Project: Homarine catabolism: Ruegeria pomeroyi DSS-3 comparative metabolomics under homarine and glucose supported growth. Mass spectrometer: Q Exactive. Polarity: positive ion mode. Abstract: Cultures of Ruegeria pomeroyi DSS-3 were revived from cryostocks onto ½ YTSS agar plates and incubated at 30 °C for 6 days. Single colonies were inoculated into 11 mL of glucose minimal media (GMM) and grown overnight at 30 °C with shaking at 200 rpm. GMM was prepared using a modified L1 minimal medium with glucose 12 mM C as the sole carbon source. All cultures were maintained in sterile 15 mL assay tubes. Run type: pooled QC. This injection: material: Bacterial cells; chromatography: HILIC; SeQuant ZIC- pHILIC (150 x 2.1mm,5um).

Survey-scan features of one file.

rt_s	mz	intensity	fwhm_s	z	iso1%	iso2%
452	400.244	2.2e4	14	-	-	-
452	89.108	2.0e4	66	-	-	-
453	145.986	5.4e4	114	-	-	-
453	60.082	2.6e4	28	-	-	-
453	105.069	2.4e4	32	-	-	-
453	154.098	2.0e4	4	-	-	-
453	268.104	1.6e4	7	-	-	-
454	139.050	4.5e4	4	-	-	-
454	117.066	3.1e4	6	-	-	-
454	160.097	2.8e4	41	-	-	-
454	103.956	2.6e4	48	-	-	-
454	154.044	2.5e4	59	-	-	-
454	213.094	2.5e4	40	-	-	-
455	172.977	7.3e4	12	-	-	-
455	396.395	5.9e4	20	-	-	-
455	235.913	3.3e4	33	-	-	-
455	188.128	3.2e4	15	-	-	-
455	164.007	3.0e4	40	-	-	-
455	154.059	2.6e4	24	-	-	-
455	136.994	2.1e4	9	-	-	-
455	355.368	2.1e4	14	-	-	-
455	115.095	1.9e4	30	-	-	-
456	138.091	8.5e4	68	-	-	-
456	100.937	3.2e4	12	-	-	-
456	122.547	3.2e4	36	-	-	-
456	128.071	3.0e4	21	-	-	-
456	275.104	2.7e4	29	-	-	-
456	155.118	2.3e4	52	-	-	-
457	165.988	5.2e4	12	-	-	-
457	198.128	3.6e4	15	-	-	-
457	300.977	3.2e4	57	-	-	-
457	133.064	2.8e4	29	-	-	-
457	115.948	2.3e4	18	-	-	-
457	278.211	2.3e4	31	-	-	-
458	91.030	1.1e5	107	-	-	-
458	197.041	6.3e4	13	-	-	-
458	352.260	3.0e4	65	-	-	-
458	275.175	2.7e4	8	-	-	-
458	195.088	2.5e4	13	-	-	-
458	294.118	2.4e4	18	-	-	-
458	197.128	2.2e4	10	-	-	-
458	148.039	1.9e4	9	-	-	-
458	191.111	7.9e4	80	-	-	-
458	107.072	7.5e4	8	-	-	-
458	126.105	5.7e4	8	-	-	-
458	227.065	5.0e4	10	-	-	-
458	166.050	3.7e4	65	-	-	-
458	332.162	3.4e4	55	-	-	-
458	90.046	3.0e4	12	-	-	-
458	302.148	2.4e4	8	-	-	-
458	405.200	2.3e4	10	-	-	-
458	226.211	2.2e4	12	-	-	-
459	100.113	1.3e5	131	-	-	-
459	180.383	3.2e4	14	-	-	-
459	134.097	2.3e4	86	-	-	-
459	82.015	1.7e4	11	-	-	-
460	119.992	8.3e4	13	-	-	-
460	239.065	6.4e4	15	-	-	-
460	139.050	5.3e4	8	-	-	-
460	150.058	5.2e4	15	-	-	-
460	181.643	3.3e4	12	-	-	-
460	102.055	3.1e4	14	-	-	-
460	250.178	3.0e4	53	-	-	-
460	233.915	2.8e4	87	-	-	-
460	142.123	2.7e4	18	-	-	-
460	111.067	2.5e4	28	-	-	-
460	276.108	2.3e4	15	-	-	-
460	104.969	2.0e4	12	-	-	-
460	150.965	1.9e4	11	-	-	-
461	86.097	8.9e4	15	-	-	-
461	445.165	4.1e4	21	-	-	-
461	316.101	2.7e4	10	-	-	-
461	268.104	2.5e4	5	-	-	-
461	126.092	2.2e4	50	-	-	-
461	152.107	2.1e4	12	-	-	-
462	107.072	9.0e4	9	-	-	-
462	127.074	8.2e4	6	-	-	-
462	182.048	2.5e4	18	-	-	-
462	199.127	2.2e4	9	-	-	-
462	97.065	1.9e4	49	-	-	-
462	130.967	1.8e4	18	-	-	-
463	126.105	9.0e4	5	-	-	-
463	125.107	5.7e4	6	-	-	-
463	62.073	4.1e4	10	-	-	-
463	106.075	2.6e4	34	-	-	-
463	166.975	1.9e4	28	-	-	-
464	84.064	1.4e5	106	-	-	-
464	113.108	8.7e4	25	-	-	-
464	139.050	6.1e4	8	-	-	-
464	198.124	3.4e4	11	-	-	-
464	157.097	2.9e4	22	-	-	-
464	97.085	2.3e4	9	-	-	-
464	237.196	1.8e4	11	-	-	-
464	148.097	1.6e4	6	-	-	-
465	140.082	9.4e4	5	-	-	-
465	126.067	9.0e4	4	-	-	-
465	142.080	8.8e4	5	-	-	-
465	136.087	5.1e4	11	-	-	-
465	127.050	2.5e4	11	-	-	-
465	108.057	2.5e4	17	-	-	-
465	185.129	1.9e4	33	-	-	-
465	170.129	1.7e4	5	-	-	-
466	85.077	9.1e4	10	-	-	-
466	123.092	8.0e4	61	-	-	-
466	142.098	3.1e4	9	-	-	-
466	154.059	2.8e4	11	-	-	-
466	124.459	2.5e4	12	-	-	-
466	123.743	2.5e4	9	-	-	-
466	296.052	1.9e4	18	-	-	-
466	226.108	1.9e4	8	-	-	-
467	235.081	6.0e4	125	-	-	-
467	227.272	2.3e4	24	-	-	-
467	244.191	2.3e4	60	-	-	-
467	165.147	1.8e4	58	-	-	-
467	65.027	1.8e4	50	-	-	-
468	125.108	6.0e4	79	-	-	-
468	277.096	2.1e4	7	-	-	-
469	300.885	2.4e4	40	-	-	-
469	110.061	2.1e4	53	-	-	-
469	222.149	2.1e4	17	-	-	-
469	186.944	2.0e4	21	-	-	-
469	152.057	1.9e4	18	-	-	-
470	275.175	2.5e4	30	-	-	-
470	360.324	2.1e4	28	-	-	-
470	397.270	1.9e4	45	-	-	-
470	332.162	1.9e4	22	-	-	-
471	117.066	8.2e4	4	-	-	-
471	156.077	6.6e4	7	-	-	-
471	84.056	6.2e4	5	-	-	-
471	278.903	5.8e4	86	-	-	-
471	100.051	4.7e4	5	-	-	-
471	130.061	4.0e4	6	-	-	-
471	120.102	4.0e4	16	-	-	-
471	169.109	3.6e4	7	-	-	-
471	127.062	2.9e4	18	-	-	-
471	148.035	2.4e4	44	-	-	-
471	400.244	2.3e4	30	-	-	-
471	120.066	2.2e4	86	-	-	-
471	72.045	1.9e4	57	-	-	-
471	204.123	1.7e4	15	-	-	-
471	152.107	1.7e4	15	-	-	-
471	208.134	1.6e4	9	-	-	-
471	164.107	1.6e4	18	-	-	-
472	126.105	8.3e4	4	-	-	-
472	234.185	3.5e4	46	-	-	-
472	144.138	2.2e4	15	-	-	-
473	152.047	6.2e4	279	-	-	-
473	122.007	4.1e4	39	-	-	-
473	218.937	4.0e4	36	-	-	-
473	212.033	3.3e4	101	-	-	-
473	171.084	1.8e4	107	-	-	-
473	146.081	1.8e4	75	-	-	-
473	92.071	1.7e4	17	-	-	-
473	330.264	1.7e4	14	-	-	-
474	256.059	2.3e4	81	-	-	-
474	193.159	2.3e4	10	-	-	-
474	268.104	2.0e4	10	-	-	-
474	189.123	2.0e4	46	-	-	-
475	155.054	5.5e4	18	-	-	-
475	111.081	2.2e4	67	-	-	-
475	275.091	3.4e4	70	-	-	-
475	141.034	2.3e4	14	-	-	-
475	139.087	1.9e4	7	-	-	-
477	537.166	1.6e4	17	-	-	-
478	112.076	2.3e4	82	-	-	-
478	133.064	2.1e4	11	-	-	-
478	307.044	6.0e4	18	-	-	-
479	89.108	1.8e4	24	-	-	-
480	269.088	6.6e4	17	-	-	-
480	332.097	3.3e4	19	-	-	-
480	137.107	2.0e4	58	-	-	-
481	356.880	2.8e4	30	-	-	-
481	178.072	2.3e4	20	-	-	-
481	299.943	2.1e4	12	-	-	-
481	83.086	1.8e4	28	-	-	-
481	294.877	1.8e4	17	-	-	-
481	130.967	1.8e4	17	-	-	-
481	234.918	1.6e4	16	-	-	-
482	205.097	4.2e4	18	-	-	-
482	274.057	2.1e4	29	-	-	-
483	278.995	2.4e4	29	-	-	-
483	332.186	1.9e4	39	-	-	-
485	102.067	1.1e5	4	-	-	-
485	89.072	8.3e4	4	-	-	-
485	117.066	8.1e4	4	-	-	-
485	85.133	6.7e4	4	-	-	-
485	191.090	6.5e4	17	-	-	-
485	84.056	6.2e4	9	-	-	-
485	137.082	4.6e4	6	-	-	-
485	156.077	4.6e4	6	-	-	-
485	100.051	4.5e4	4	-	-	-
485	128.082	4.5e4	4	-	-	-
485	132.077	2.3e4	16	-	-	-
485	195.088	2.2e4	32	-	-	-
485	85.040	2.2e4	86	-	-	-
485	192.175	1.9e4	86	-	-	-
486	188.071	4.4e4	19	-	-	-
486	137.984	2.4e4	30	-	-	-
486	405.200	1.6e4	18	-	-	-
487	144.102	8.4e4	17	-	-	-
